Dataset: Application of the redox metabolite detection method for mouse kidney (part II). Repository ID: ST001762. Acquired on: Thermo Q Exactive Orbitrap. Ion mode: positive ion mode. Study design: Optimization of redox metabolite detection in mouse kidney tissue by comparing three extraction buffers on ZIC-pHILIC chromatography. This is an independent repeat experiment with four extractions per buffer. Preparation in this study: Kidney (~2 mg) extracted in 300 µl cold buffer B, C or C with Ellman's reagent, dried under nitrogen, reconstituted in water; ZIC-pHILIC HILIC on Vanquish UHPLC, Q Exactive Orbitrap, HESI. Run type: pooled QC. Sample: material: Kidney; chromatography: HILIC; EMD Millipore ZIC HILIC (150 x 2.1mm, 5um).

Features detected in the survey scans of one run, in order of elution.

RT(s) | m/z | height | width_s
26 | 422.338 | 3.6e4 | 13
26 | 384.311 | 3.5e4 | 18
26 | 171.186 | 3.2e4 | 13
28 | 109.101 | 4.7e4 | 93
28 | 166.107 | 4.0e4 | 7
28 | 133.134 | 3.9e4 | 10
29 | 262.165 | 4.1e4 | 75
29 | 242.284 | 3.3e4 | 16
29 | 148.025 | 3.3e4 | 10
29 | 229.086 | 3.1e4 | 10
31 | 237.170 | 5.4e4 | 84
31 | 204.088 | 4.0e4 | 13
31 | 408.368 | 3.5e4 | 19
32 | 193.159 | 3.7e4 | 15
34 | 825.773 | 4.9e4 | 97
34 | 309.227 | 4.3e4 | 36
34 | 194.154 | 3.9e4 | 19
34 | 189.123 | 3.2e4 | 15
35 | 144.175 | 4.2e4 | 27
35 | 250.086 | 3.5e4 | 13
35 | 250.051 | 3.4e4 | 12
35 | 601.523 | 3.3e4 | 16
35 | 191.128 | 3.2e4 | 21
37 | 124.039 | 3.9e4 | 60
37 | 251.047 | 3.8e4 | 43
37 | 417.377 | 3.4e4 | 18
38 | 254.175 | 4.6e4 | 66
38 | 405.053 | 4.3e4 | 27
38 | 117.066 | 3.8e4 | 12
38 | 235.206 | 3.7e4 | 18
38 | 388.342 | 3.4e4 | 22
38 | 282.889 | 3.4e4 | 33
40 | 839.788 | 3.0e4 | 16
41 | 890.815 | 4.1e4 | 24
43 | 256.175 | 4.5e4 | 87
43 | 99.055 | 3.9e4 | 25
43 | 195.138 | 3.0e4 | 12
43 | 364.342 | 2.9e4 | 13
44 | 354.124 | 5.0e4 | 22
44 | 539.164 | 4.0e4 | 61
